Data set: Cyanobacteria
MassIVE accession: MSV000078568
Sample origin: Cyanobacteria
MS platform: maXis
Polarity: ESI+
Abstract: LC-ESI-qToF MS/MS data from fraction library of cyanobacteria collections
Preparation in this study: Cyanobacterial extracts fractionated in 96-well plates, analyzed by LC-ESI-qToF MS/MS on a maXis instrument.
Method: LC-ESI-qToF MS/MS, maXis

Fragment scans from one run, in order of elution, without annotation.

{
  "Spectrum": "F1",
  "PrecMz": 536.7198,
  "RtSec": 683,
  "Mz": [153.095,253.866,265.271,267.281,282.310,284.296,284.330,472.005,493.001,499.423],
  "I": [0.63,0.59,0.61,0.57,0.75,1.00,0.71,0.58,0.60,0.55]
}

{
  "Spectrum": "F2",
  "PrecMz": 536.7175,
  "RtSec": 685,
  "Mz": [200.958,268.301,282.272,285.297,340.362,404.109,515.342,520.504,520.582,525.888],
  "I": [0.53,0.47,0.72,1.00,0.48,0.51,0.45,0.50,0.45,0.46]
}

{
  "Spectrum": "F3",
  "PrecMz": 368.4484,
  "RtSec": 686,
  "Mz": [164.027,282.313,283.318,284.327,298.318,301.184,308.331,311.306,326.339,327.345],
  "I": [0.07,1.00,0.16,0.07,0.06,0.06,0.14,0.06,0.36,0.15]
}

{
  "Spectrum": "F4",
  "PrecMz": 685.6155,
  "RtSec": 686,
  "Mz": [226.952,339.852,522.599,550.472,555.389,571.504,598.831,598.909,682.506,683.437],
  "I": [0.52,0.41,0.46,0.44,0.43,0.41,0.39,0.39,1.00,0.71]
}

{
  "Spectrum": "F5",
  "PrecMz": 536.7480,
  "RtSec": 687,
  "Mz": [158.961,254.285,282.314,284.296,284.339,318.793,404.910,471.794,520.505,534.585],
  "I": [0.37,0.30,0.37,1.00,0.56,0.34,0.30,0.39,0.31,0.47]
}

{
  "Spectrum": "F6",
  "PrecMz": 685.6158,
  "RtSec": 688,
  "Mz": [216.917,226.950,242.284,249.033,274.117,302.812,409.410,629.769,683.437,685.611],
  "I": [0.32,0.45,0.34,0.32,0.30,0.35,0.31,0.32,1.00,0.34]
}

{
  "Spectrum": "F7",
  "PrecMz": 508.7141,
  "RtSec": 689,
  "Mz": [178.124,248.195,270.314,284.285,304.292,371.156,371.208,371.918,433.893,467.464],
  "I": [0.69,0.79,0.74,0.78,0.74,1.00,0.69,0.76,0.69,0.81]
}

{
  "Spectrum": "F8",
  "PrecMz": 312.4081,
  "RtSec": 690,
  "Mz": [59.003,165.089,194.156,216.027,226.896,231.054,242.798,253.153,257.185,297.027],
  "I": [0.65,0.68,0.67,0.80,1.00,0.85,0.78,0.67,0.78,0.65]
}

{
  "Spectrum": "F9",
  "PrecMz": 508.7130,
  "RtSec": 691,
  "Mz": [144.081,256.267,257.269,258.276,284.300,372.158,441.311,469.319,505.523,506.561],
  "I": [0.39,0.53,0.37,0.40,0.39,0.51,0.56,0.49,0.56,1.00]
}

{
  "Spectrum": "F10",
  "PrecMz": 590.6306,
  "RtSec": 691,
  "Mz": [158.970,188.034,200.952,216.935,260.173,262.263,349.245,421.210,464.544,587.430],
  "I": [0.70,0.69,0.61,0.69,0.64,0.74,0.88,0.77,0.58,1.00]
}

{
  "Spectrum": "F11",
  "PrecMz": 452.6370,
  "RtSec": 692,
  "Mz": [215.259,226.949,240.917,247.174,256.310,261.018,337.012,372.833,385.189,449.291],
  "I": [0.59,1.00,0.81,0.59,0.64,0.84,0.65,0.59,0.63,0.90]
}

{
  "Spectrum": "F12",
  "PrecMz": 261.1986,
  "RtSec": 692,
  "Mz": [130.089,173.112,180.981,259.109,259.227,259.283],
  "I": [0.43,0.58,0.34,0.36,0.47,1.00]
}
